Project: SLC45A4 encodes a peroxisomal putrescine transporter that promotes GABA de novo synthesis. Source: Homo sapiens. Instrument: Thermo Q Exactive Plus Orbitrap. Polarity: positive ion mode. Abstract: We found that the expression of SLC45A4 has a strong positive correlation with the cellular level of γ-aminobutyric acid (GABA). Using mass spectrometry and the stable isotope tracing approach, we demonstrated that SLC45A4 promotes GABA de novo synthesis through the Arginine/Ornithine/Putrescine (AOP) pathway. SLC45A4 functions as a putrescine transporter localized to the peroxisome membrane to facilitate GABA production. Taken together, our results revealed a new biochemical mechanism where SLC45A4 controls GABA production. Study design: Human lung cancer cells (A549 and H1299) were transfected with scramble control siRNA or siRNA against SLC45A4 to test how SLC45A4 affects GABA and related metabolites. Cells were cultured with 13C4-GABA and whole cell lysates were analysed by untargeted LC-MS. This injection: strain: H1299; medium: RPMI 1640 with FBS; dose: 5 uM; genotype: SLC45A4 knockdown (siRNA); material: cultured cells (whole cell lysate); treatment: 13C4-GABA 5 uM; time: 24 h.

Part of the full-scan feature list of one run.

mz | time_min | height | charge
590.993 | 6.66 | 2.0e6 | -
518.965 | 6.66 | 9.3e5 | -
212.972 | 6.66 | 8.8e5 | -
644.931 | 6.66 | 6.0e5 | -
523.979 | 6.66 | 5.4e5 | -
808.936 | 6.66 | 4.8e5 | -
494.974 | 6.66 | 3.0e5 | -
509.947 | 6.66 | 8.6e5 | -
144.984 | 6.66 | 4.8e5 | -
468.946 | 6.66 | 3.4e5 | -
527.974 | 6.67 | 4.0e5 | -
767.935 | 6.67 | 3.3e5 | -
270.977 | 6.67 | 2.1e6 | -
122.081 | 6.67 | 8.9e5 | -
278.943 | 6.67 | 8.8e5 | -
622.950 | 6.67 | 8.1e5 | -
704.953 | 6.67 | 6.5e5 | -
699.964 | 6.67 | 3.7e5 | -
562.929 | 6.68 | 5.0e5 | -
576.959 | 6.68 | 4.5e5 | -
106.972 | 6.68 | 6.1e5 | -
778.959 | 6.68 | 4.5e5 | 1
547.940 | 6.68 | 3.5e5 | -
670.944 | 6.68 | 2.9e5 | -
540.947 | 6.69 | 8.3e5 | -
535.959 | 6.69 | 5.6e5 | -
617.962 | 6.69 | 4.3e5 | -
603.930 | 6.69 | 3.4e5 | -
696.956 | 6.70 | 6.7e5 | 1
520.944 | 6.70 | 3.2e5 | -
458.944 | 6.70 | 5.1e5 | -
398.923 | 6.70 | 4.5e5 | -
436.962 | 6.70 | 3.2e5 | -
332.951 | 6.72 | 8.7e5 | -
128.953 | 6.72 | 2.1e7 | -
250.949 | 6.72 | 2.9e6 | -
614.953 | 6.72 | 9.3e5 | 1
122.081 | 6.72 | 8.0e5 | -
426.987 | 6.73 | 6.3e6 | 1
376.941 | 6.73 | 1.2e6 | 1
345.987 | 6.73 | 9.5e5 | -
532.951 | 6.73 | 8.5e5 | 1
323.002 | 6.73 | 5.3e5 | -
466.979 | 6.73 | 5.1e5 | -
330.008 | 6.73 | 4.6e5 | -
412.971 | 6.73 | 3.8e5 | -
144.985 | 6.73 | 3.5e5 | -
304.007 | 6.73 | 9.1e5 | -
294.938 | 6.73 | 7.4e5 | -
450.948 | 6.73 | 4.5e5 | -
272.956 | 6.73 | 3.8e5 | -
624.929 | 6.73 | 3.0e5 | -
316.920 | 6.74 | 5.9e5 | -
412.011 | 6.74 | 3.4e5 | -
262.981 | 6.75 | 1.3e7 | 1
344.984 | 6.75 | 9.9e6 | -
302.973 | 6.76 | 1.2e6 | 1
261.109 | 6.76 | 5.8e5 | -
337.104 | 6.76 | 3.1e5 | -
210.956 | 6.76 | 1.5e6 | -
420.970 | 6.76 | 6.3e5 | 1
240.999 | 6.76 | 3.8e5 | -
132.065 | 6.77 | 7.6e5 | -
234.917 | 6.77 | 6.2e5 | -
168.946 | 6.78 | 7.9e5 | -
222.005 | 6.78 | 1.1e7 | 1
180.978 | 6.79 | 5.0e6 | 1
303.047 | 6.79 | 2.9e6 | -
385.049 | 6.79 | 9.8e5 | 1
215.125 | 6.79 | 5.6e5 | -
467.053 | 6.79 | 4.1e5 | 1
409.011 | 6.79 | 3.6e5 | -
299.110 | 6.79 | 2.9e5 | -
327.008 | 6.80 | 1.0e6 | 1
461.036 | 6.80 | 8.3e5 | 1
173.078 | 6.80 | 8.1e5 | -
221.044 | 6.81 | 5.4e6 | -
154.058 | 6.81 | 2.1e6 | 1
383.203 | 6.81 | 1.5e6 | 1
255.092 | 6.81 | 1.2e6 | 1
134.019 | 6.81 | 5.1e5 | -
337.095 | 6.81 | 4.7e5 | -
220.037 | 6.81 | 3.0e5 | -
305.026 | 6.81 | 3.0e5 | -
139.041 | 6.81 | 2.0e7 | 1
261.036 | 6.81 | 1.1e6 | 1
179.033 | 6.81 | 6.1e5 | -
136.048 | 6.81 | 4.7e5 | -
137.028 | 6.81 | 3.4e5 | -
363.055 | 6.81 | 3.1e5 | 1
379.033 | 6.82 | 1.5e6 | 1
138.035 | 6.82 | 1.1e6 | -
245.005 | 6.83 | 3.9e5 | -
337.022 | 6.83 | 3.6e5 | -
281.052 | 6.84 | 5.8e5 | -
217.104 | 6.84 | 5.2e5 | -
97.082 | 6.85 | 3.5e5 | -
132.077 | 6.85 | 1.8e7 | 1
297.030 | 6.85 | 3.0e6 | 1
91.052 | 6.85 | 3.7e5 | -
413.081 | 6.85 | 3.5e5 | -
290.102 | 6.85 | 3.4e5 | -
90.055 | 6.86 | 1.4e6 | 1
203.223 | 6.86 | 9.8e5 | 1
93.065 | 6.86 | 9.3e5 | -
331.078 | 6.86 | 7.9e5 | 1
92.059 | 6.86 | 5.3e5 | -
120.070 | 6.86 | 5.0e5 | -
95.078 | 6.86 | 6.8e7 | 1
94.071 | 6.86 | 3.3e6 | -
215.027 | 6.86 | 8.4e5 | 1
110.027 | 6.86 | 5.4e5 | -
94.081 | 6.87 | 7.5e5 | -
199.049 | 6.87 | 5.2e5 | -
256.053 | 6.88 | 2.6e6 | 1
275.048 | 6.88 | 5.3e5 | -
240.076 | 6.88 | 3.9e5 | -
98.088 | 6.88 | 5.2e5 | -
136.104 | 6.88 | 3.5e5 | -
218.094 | 6.89 | 3.2e5 | -
132.066 | 6.90 | 4.5e6 | 1
234.071 | 6.91 | 6.6e5 | -
118.086 | 6.94 | 2.9e5 | -
373.016 | 6.97 | 5.0e5 | -
151.083 | 6.98 | 4.1e5 | -
184.045 | 6.99 | 1.1e6 | 1
200.996 | 6.99 | 3.9e5 | -
195.128 | 6.99 | 5.6e6 | 1
194.122 | 6.99 | 8.5e5 | -
98.976 | 7.00 | 9.7e5 | -
158.996 | 7.00 | 5.9e5 | -
166.054 | 7.01 | 3.4e5 | -
225.072 | 7.03 | 1.2e6 | -
199.001 | 7.03 | 9.8e5 | -
379.993 | 7.03 | 5.3e5 | 1
204.995 | 7.03 | 3.6e5 | -
241.049 | 7.04 | 8.4e6 | 1
165.051 | 7.04 | 7.8e6 | 1
338.967 | 7.04 | 9.5e5 | -
206.077 | 7.04 | 7.1e5 | -
182.026 | 7.04 | 3.4e5 | -
183.024 | 7.04 | 3.3e5 | -
143.995 | 7.04 | 3.0e5 | -
200.023 | 7.05 | 1.2e7 | -
204.016 | 7.05 | 2.9e5 | -
124.024 | 7.05 | 4.8e5 | -
181.028 | 7.06 | 4.5e7 | 1
222.055 | 7.06 | 4.5e6 | 1
297.991 | 7.06 | 1.5e6 | -
323.039 | 7.06 | 3.9e5 | -
154.005 | 7.06 | 3.2e5 | -
185.021 | 7.06 | 1.1e6 | -
201.026 | 7.06 | 7.8e5 | -
260.044 | 7.06 | 7.3e5 | -
339.017 | 7.07 | 1.1e6 | 1
199.039 | 7.07 | 7.6e5 | -
140.002 | 7.07 | 1.3e7 | 1
158.012 | 7.07 | 1.5e6 | 1
218.033 | 7.08 | 8.2e5 | 1
340.996 | 7.09 | 2.9e5 | 1
162.112 | 7.11 | 1.4e6 | 1
139.123 | 7.11 | 3.9e5 | -
129.066 | 7.16 | 9.5e5 | -
136.091 | 7.18 | 3.1e5 | -
151.096 | 7.21 | 6.3e5 | -
100.076 | 7.22 | 6.1e5 | -
168.123 | 7.22 | 3.6e5 | -
361.221 | 7.23 | 5.3e5 | -
163.075 | 7.25 | 4.8e5 | 1
360.180 | 7.25 | 3.3e5 | -
120.066 | 7.26 | 9.3e5 | -
378.248 | 7.28 | 9.2e5 | 1
122.081 | 7.37 | 2.9e6 | 1
76.040 | 7.40 | 3.1e5 | -
79.044 | 7.42 | 2.4e6 | -
90.055 | 7.47 | 2.8e6 | 1
89.067 | 7.71 | 7.7e5 | -
88.070 | 7.74 | 4.8e5 | -
274.051 | 7.75 | 3.4e5 | -
233.075 | 7.76 | 6.9e5 | 1
130.050 | 7.77 | 4.0e6 | -
88.070 | 7.77 | 6.0e5 | -
176.084 | 7.79 | 6.2e6 | 1
169.058 | 7.79 | 1.3e6 | -
148.080 | 7.79 | 8.0e5 | 1
152.089 | 7.79 | 5.9e5 | -
212.155 | 7.79 | 4.6e5 | -
185.032 | 7.79 | 3.5e5 | -
154.102 | 7.79 | 6.7e7 | 1
147.076 | 7.79 | 1.4e7 | 1
136.078 | 7.79 | 1.4e7 | 1
153.096 | 7.79 | 1.0e7 | -
108.084 | 7.79 | 4.8e6 | -
135.072 | 7.79 | 3.3e6 | -
192.057 | 7.79 | 1.6e6 | 1
175.077 | 7.79 | 1.0e6 | -
88.070 | 7.79 | 6.3e5 | -
88.061 | 7.79 | 6.0e5 | -
101.071 | 7.79 | 3.5e5 | -
104.071 | 7.80 | 2.1e6 | -
